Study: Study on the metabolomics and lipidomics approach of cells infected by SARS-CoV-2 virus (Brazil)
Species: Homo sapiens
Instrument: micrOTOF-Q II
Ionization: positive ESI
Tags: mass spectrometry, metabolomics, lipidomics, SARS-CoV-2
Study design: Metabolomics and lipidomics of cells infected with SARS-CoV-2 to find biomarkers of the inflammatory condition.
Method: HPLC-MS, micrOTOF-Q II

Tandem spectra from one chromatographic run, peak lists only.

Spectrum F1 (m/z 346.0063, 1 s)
85.0602 Th / 58
97.0724 Th / 193
98.0749 Th / 100
99.0815 Th / 84
101.9563 Th / 65
111.0887 Th / 228
112.1010 Th / 567
116.9894 Th / 118
124.9889 Th / 86
132.9469 Th / 51
133.9848 Th / 81
141.1199 Th / 60
143.0786 Th / 65
153.0181 Th / 77
258.0208 Th / 151
299.0644 Th / 53
300.0648 Th / 65
302.0247 Th / 999
302.1319 Th / 63
303.0287 Th / 274
304.0288 Th / 72
330.9325 Th / 53

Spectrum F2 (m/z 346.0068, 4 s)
95.0575 Th / 172
97.0674 Th / 104
99.0252 Th / 36
99.9802 Th / 143
112.1027 Th / 386
114.9254 Th / 114
115.9744 Th / 114
116.9810 Th / 146
126.9861 Th / 107
144.9793 Th / 152
225.0311 Th / 52
258.0339 Th / 289
259.0332 Th / 94
259.9948 Th / 114
284.0288 Th / 88
301.7845 Th / 81
302.0193 Th / 999
303.0273 Th / 350
343.8130 Th / 78
346.0107 Th / 308

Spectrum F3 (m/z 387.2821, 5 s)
97.0620 Th / 845
101.0547 Th / 376
109.0646 Th / 210
117.0697 Th / 296
131.0868 Th / 308
159.1174 Th / 167
166.8070 Th / 105
216.0368 Th / 216
271.1996 Th / 407
273.1158 Th / 99
289.2162 Th / 999
293.0069 Th / 74
294.0887 Th / 62
318.7339 Th / 49
326.3468 Th / 197
337.0082 Th / 253
342.9519 Th / 228
355.0808 Th / 68
368.7359 Th / 136
371.0241 Th / 315
385.2724 Th / 278

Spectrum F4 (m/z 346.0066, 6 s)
97.0733 Th / 261
98.0816 Th / 115
111.0866 Th / 110
112.0922 Th / 392
113.1008 Th / 80
117.0148 Th / 110
126.9969 Th / 85
128.0080 Th / 93
128.9988 Th / 74
129.9893 Th / 74
131.9633 Th / 96
132.9783 Th / 107
258.0367 Th / 195
268.8187 Th / 58
286.0346 Th / 66
300.7520 Th / 66
302.0183 Th / 999
303.0242 Th / 214
304.0456 Th / 99
330.9673 Th / 102
331.7597 Th / 69
346.0017 Th / 126

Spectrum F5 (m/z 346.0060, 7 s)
98.0819 Th / 134
99.0865 Th / 331
111.0844 Th / 240
112.0987 Th / 288
113.1002 Th / 104
116.9881 Th / 97
123.9790 Th / 70
134.9937 Th / 93
163.0070 Th / 109
226.1691 Th / 39
230.9218 Th / 45
259.0389 Th / 120
300.0279 Th / 72
302.0233 Th / 999
303.0130 Th / 297
346.0048 Th / 206

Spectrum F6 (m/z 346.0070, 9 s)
97.0797 Th / 135
98.0792 Th / 152
102.0628 Th / 166
111.0900 Th / 264
112.0955 Th / 715
113.1100 Th / 122
114.0167 Th / 132
114.9307 Th / 139
115.9814 Th / 122
116.9533 Th / 75
125.9624 Th / 152
127.9723 Th / 132
137.0426 Th / 112
153.0107 Th / 142
216.0063 Th / 85
217.0191 Th / 146
258.0264 Th / 203
260.0221 Th / 244
302.0164 Th / 999
303.0253 Th / 247
305.0152 Th / 58
346.0045 Th / 318

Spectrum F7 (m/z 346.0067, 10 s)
97.0913 Th / 118
98.0919 Th / 139
98.9672 Th / 113
99.0948 Th / 82
111.0872 Th / 350
112.1076 Th / 250
113.1203 Th / 100
116.9744 Th / 134
131.9693 Th / 116
143.9972 Th / 110
145.9774 Th / 95
242.9958 Th / 79
258.0295 Th / 421
259.0387 Th / 137
261.0289 Th / 87
272.9989 Th / 97
300.0762 Th / 116
301.0500 Th / 92
302.0174 Th / 999
307.0593 Th / 89
317.8686 Th / 89
343.0277 Th / 110

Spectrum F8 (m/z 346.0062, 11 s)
95.0576 Th / 151
97.0629 Th / 159
97.9626 Th / 162
98.0835 Th / 107
99.0839 Th / 116
101.9553 Th / 237
111.0859 Th / 350
112.0253 Th / 49
112.0964 Th / 727
115.9774 Th / 107
117.0208 Th / 159
127.9823 Th / 84
132.9776 Th / 130
137.0368 Th / 75
258.0473 Th / 151
259.0417 Th / 81
300.8082 Th / 46
301.8115 Th / 49
302.0203 Th / 999
302.9821 Th / 46
344.0143 Th / 122
346.0081 Th / 443

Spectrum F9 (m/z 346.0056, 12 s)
82.9420 Th / 80
96.9584 Th / 84
97.0688 Th / 155
98.0595 Th / 95
99.0907 Th / 287
102.0488 Th / 80
111.0942 Th / 71
112.0972 Th / 716
130.9578 Th / 57
131.9686 Th / 80
132.9806 Th / 84
150.9634 Th / 55
171.0219 Th / 52
258.0360 Th / 65
259.0188 Th / 76
274.0353 Th / 69
292.1732 Th / 99
300.0309 Th / 126
301.0379 Th / 90
302.0193 Th / 999
303.0167 Th / 95
304.0139 Th / 88

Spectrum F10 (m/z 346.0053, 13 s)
84.9521 Th / 120
86.0776 Th / 109
96.0568 Th / 120
97.0749 Th / 281
99.1126 Th / 134
108.9600 Th / 75
110.8511 Th / 103
111.0776 Th / 134
112.0974 Th / 999
113.1004 Th / 106
114.9742 Th / 100
115.9751 Th / 134
132.9458 Th / 106
136.9730 Th / 136
145.9996 Th / 142
148.9708 Th / 106
257.9376 Th / 42
258.0310 Th / 270
302.0229 Th / 835
303.0244 Th / 92

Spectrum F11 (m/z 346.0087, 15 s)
97.0718 Th / 65
99.0773 Th / 118
99.9751 Th / 75
100.9462 Th / 96
111.0922 Th / 392
112.0982 Th / 999
113.9642 Th / 89
116.9547 Th / 137
117.9895 Th / 116
125.0929 Th / 39
128.9810 Th / 106
145.9887 Th / 123
146.9778 Th / 96
157.0053 Th / 72
190.8193 Th / 89
212.0166 Th / 75
257.8783 Th / 48
259.0298 Th / 67
283.9962 Th / 118
299.0541 Th / 94
302.0174 Th / 759
303.0185 Th / 178

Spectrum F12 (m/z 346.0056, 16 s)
99.0862 Th / 86
111.0950 Th / 199
112.0891 Th / 134
113.0985 Th / 69
114.9684 Th / 34
131.9682 Th / 74
144.9681 Th / 56
148.9828 Th / 44
176.0421 Th / 48
258.0396 Th / 71
259.0331 Th / 84
302.0202 Th / 999
303.0197 Th / 102
304.0170 Th / 34
317.2289 Th / 60
327.1828 Th / 39
